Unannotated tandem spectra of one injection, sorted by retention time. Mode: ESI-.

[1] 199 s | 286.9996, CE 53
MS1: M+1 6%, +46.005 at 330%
{"mz": [59.0138,91.9896,91.9946,103.0050], "intensity": [100,10,5,31]}

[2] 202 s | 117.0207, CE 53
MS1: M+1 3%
{"mz": [73.0297,91.9892,91.9943,99.0102,99.9269,117.0209], "intensity": [100,3,2,7,3,22]}

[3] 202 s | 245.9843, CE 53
{"mz": [61.9884], "intensity": [100]}

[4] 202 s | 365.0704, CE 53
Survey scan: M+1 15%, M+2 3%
{"mz": [79.9577,91.9882,91.9942,93.0359,96.9613,106.0434,119.0518,121.0308,132.1591,147.0465,149.0616,160.0539,241.1237,267.1029,285.1144,365.0722], "intensity": [42,12,13,6,6,14,9,45,5,8,12,6,100,34,20,50]}

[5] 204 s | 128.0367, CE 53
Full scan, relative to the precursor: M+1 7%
{"mz": [68.6961,69.7018,79.6334,82.3562,86.2747,99.1140,110.0791,123.7703,128.0370], "intensity": [6,6,6,6,8,7,6,6,100]}

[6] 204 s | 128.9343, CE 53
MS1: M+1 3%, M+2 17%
{"mz": [84.9437,91.9888,91.9940,109.0748,126.1558], "intensity": [100,10,7,6,7]}

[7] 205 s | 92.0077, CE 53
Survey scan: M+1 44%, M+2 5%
{"mz": [58.7048,61.8451,85.5341], "intensity": [71,70,100]}

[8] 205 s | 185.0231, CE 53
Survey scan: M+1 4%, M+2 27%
{"mz": [63.9209,68.9959,91.9889,139.1168], "intensity": [25,100,62,29]}

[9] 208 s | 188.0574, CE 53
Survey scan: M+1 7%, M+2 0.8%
{"mz": [59.0138,68.9986,86.0021,91.9907,96.1329,99.0101,102.0575,103.0612,129.0215,129.0403,153.9754], "intensity": [62,38,35,66,37,44,59,99,100,64,41]}

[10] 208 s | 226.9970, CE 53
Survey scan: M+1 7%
{"mz": [58.9763,71.0140,91.9903,112.9895,200.9686], "intensity": [56,58,100,81,68]}

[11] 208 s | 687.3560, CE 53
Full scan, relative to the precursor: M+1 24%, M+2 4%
{"mz": [79.9577,80.9657,91.9914,106.9824,124.0089,210.0414,374.2818,458.8411,498.2895], "intensity": [100,15,4,7,4,4,4,4,77]}

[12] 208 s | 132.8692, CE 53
{"mz": [55.0648,68.9959,71.0140,132.8694], "intensity": [9,100,21,54]}

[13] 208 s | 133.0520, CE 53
{"mz": [68.9958,71.0141,91.9883,91.9941,105.9895,112.9874,133.0527], "intensity": [100,22,29,26,12,13,21]}

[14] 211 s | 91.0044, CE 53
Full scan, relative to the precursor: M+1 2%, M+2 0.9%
{"mz": [52.0868,62.0258,63.5482,66.7157], "intensity": [89,100,89,97]}

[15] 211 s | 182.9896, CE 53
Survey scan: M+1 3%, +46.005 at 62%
{"mz": [68.9959,112.9871], "intensity": [100,25]}

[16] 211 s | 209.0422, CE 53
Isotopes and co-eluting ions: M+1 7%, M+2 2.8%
{"mz": [50.5158,51.7339,61.9884,81.8671,86.7148,91.9904,108.2646,156.3973], "intensity": [3,2,100,3,4,5,3,3]}

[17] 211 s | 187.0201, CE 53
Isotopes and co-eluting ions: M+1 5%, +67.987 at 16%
{"mz": [91.9495,91.9914,115.0220,117.9283,139.9324], "intensity": [54,100,60,62,66]}

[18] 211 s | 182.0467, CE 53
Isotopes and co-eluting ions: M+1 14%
{"mz": [61.9882,91.9914,108.0469,138.0579], "intensity": [26,34,100,44]}

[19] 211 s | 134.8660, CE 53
{"mz": [53.0207,63.0688,89.0252,92.0265,95.0015,132.9515,134.8666], "intensity": [9,15,48,15,14,15,100]}

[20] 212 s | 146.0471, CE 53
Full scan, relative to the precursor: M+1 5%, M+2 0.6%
{"mz": [54.4468,64.1290,67.7302,89.5542,91.9918,96.1797,100.4547,101.2886,113.2055], "intensity": [35,41,39,38,100,39,41,37,45]}

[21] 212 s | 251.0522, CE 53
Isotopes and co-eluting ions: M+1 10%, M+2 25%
{"mz": [61.9884,91.9912,216.9715,227.0622], "intensity": [100,98,41,42]}

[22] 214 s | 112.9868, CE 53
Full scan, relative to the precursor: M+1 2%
{"mz": [68.9959,91.9917,112.9869], "intensity": [100,2,4]}

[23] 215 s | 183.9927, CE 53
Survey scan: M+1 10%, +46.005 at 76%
{"mz": [68.9959,69.9992,112.9872,113.9905,139.9144,177.0458], "intensity": [100,56,9,23,5,5]}

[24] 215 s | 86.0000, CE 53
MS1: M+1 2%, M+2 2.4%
{"mz": [51.1977,57.3303,84.2993,86.0003], "intensity": [5,6,7,100]}

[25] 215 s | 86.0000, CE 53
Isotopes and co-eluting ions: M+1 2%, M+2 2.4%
{"mz": [63.3966], "intensity": [100]}

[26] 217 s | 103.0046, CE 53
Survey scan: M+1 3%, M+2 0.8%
{"mz": [59.0138,61.9882,103.0048], "intensity": [100,7,8]}

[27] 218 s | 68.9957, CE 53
{"mz": [52.4247,55.8016,56.3184,60.3360,65.9733], "intensity": [100,89,98,81,100]}

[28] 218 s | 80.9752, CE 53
{"mz": [52.9157,53.1750,54.0353,54.3498,56.0787,61.1916,61.4026,61.8515], "intensity": [65,88,73,100,72,84,83,76]}

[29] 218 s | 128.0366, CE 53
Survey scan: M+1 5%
{"mz": [58.7243,88.0412,89.6033,91.9876,91.9941,96.2419], "intensity": [18,100,17,56,82,21]}

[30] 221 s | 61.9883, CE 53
{"mz": [61.9884], "intensity": [100]}

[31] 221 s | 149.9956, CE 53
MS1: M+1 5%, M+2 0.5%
{"mz": [91.9892,106.0060,140.0287,149.9961], "intensity": [25,56,24,100]}

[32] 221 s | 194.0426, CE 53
{"mz": [61.9883,77.0059,91.9896,142.1158], "intensity": [100,2,2,2]}

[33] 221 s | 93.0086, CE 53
{"mz": [54.0677,64.0069,65.0147,65.9988,93.0106], "intensity": [17,30,73,26,100]}

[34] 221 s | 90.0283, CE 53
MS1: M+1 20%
{"mz": [55.0520,83.8985,90.0286], "intensity": [17,21,100]}

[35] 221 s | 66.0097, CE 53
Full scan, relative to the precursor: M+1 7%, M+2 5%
{"mz": [52.1829,59.8552,63.9757,66.0098], "intensity": [1,1,2,100]}

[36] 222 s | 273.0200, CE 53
{"mz": [60.9957,68.9545,68.9959,89.0251,91.9922,112.9875], "intensity": [14,16,95,24,100,20]}

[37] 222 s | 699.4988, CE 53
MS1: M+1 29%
{"mz": [78.9594,91.9874,91.9938,120.8588,148.8735,173.0863,238.7399,283.2643,348.2347,386.3087,517.0809,528.7881,699.5041], "intensity": [100,10,18,5,5,5,5,15,5,5,6,6,12]}

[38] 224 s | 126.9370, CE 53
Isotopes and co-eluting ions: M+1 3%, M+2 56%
{"mz": [82.8731,82.9465,91.9883,91.9945,115.9321], "intensity": [10,100,32,20,12]}

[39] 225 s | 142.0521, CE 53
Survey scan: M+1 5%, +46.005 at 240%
{"mz": [78.9442,91.9913,98.0616,99.9269,100.0416], "intensity": [34,70,47,98,100]}

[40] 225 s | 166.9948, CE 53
{"mz": [68.9959,79.9212,91.9901,105.0499,133.8516], "intensity": [100,33,37,31,36]}

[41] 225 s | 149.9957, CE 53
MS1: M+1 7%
{"mz": [56.6790,62.6859,70.8624,73.7392,91.9888,93.3585,100.0964,107.7937], "intensity": [22,25,25,25,100,26,25,24]}

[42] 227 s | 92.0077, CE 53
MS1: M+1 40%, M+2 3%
{"mz": [52.5941,57.1639,61.9121,62.9661,64.5761,85.1330,85.6531], "intensity": [80,83,82,78,100,85,83]}

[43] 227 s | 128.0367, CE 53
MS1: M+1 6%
{"mz": [56.3487,91.9927,128.0368], "intensity": [10,15,100]}

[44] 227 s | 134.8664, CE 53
{"mz": [89.0253,91.9915,92.0262,93.9133,99.9270,113.0028,134.8668], "intensity": [30,13,21,8,10,8,100]}

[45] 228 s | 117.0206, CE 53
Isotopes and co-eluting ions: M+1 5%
{"mz": [57.0092,63.9956,65.9485,72.9933,75.8724,79.0983,85.0881,91.1148,91.9929], "intensity": [68,54,67,62,58,71,59,69,100]}

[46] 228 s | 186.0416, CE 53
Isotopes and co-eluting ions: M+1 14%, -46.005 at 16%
{"mz": [50.8349,51.4314,62.5754,70.6376,87.0774,91.9903,100.0414,107.3724,121.4381,173.4486], "intensity": [43,40,40,50,49,59,100,45,52,57]}

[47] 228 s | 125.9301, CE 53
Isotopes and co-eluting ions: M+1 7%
{"mz": [54.0391,67.0962,91.9880,91.9932,125.9306], "intensity": [36,46,75,100,86]}

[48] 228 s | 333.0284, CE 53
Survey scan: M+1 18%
{"mz": [71.0296,83.9174,91.9931,109.0067,109.9738,132.0229,133.0312,135.0465,161.0258,253.0719], "intensity": [15,16,27,15,17,28,100,32,32,28]}

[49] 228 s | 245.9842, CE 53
{"mz": [61.9884,91.9925,130.1553,193.8727], "intensity": [100,40,17,21]}

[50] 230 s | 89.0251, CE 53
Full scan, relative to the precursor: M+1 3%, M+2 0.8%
{"mz": [71.0140,87.0092,89.0252], "intensity": [3,2,100]}

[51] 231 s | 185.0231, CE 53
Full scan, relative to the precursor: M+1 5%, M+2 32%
{"mz": [68.9961,91.9933,92.9744,120.9596], "intensity": [100,85,23,28]}

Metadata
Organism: Mus musculus
Mass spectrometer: Thermo Q Exactive Orbitrap
Treatment: vehicle (saline)
Material: duodenum intestinal content
Time: 4 h after injection
Sample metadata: chromatography: HILIC; Merck SeQuant ZIC-HILIC (150 x 2.1 mm, 5 µm); sample source: Intestinal content; treatment group: Vehicle
Study: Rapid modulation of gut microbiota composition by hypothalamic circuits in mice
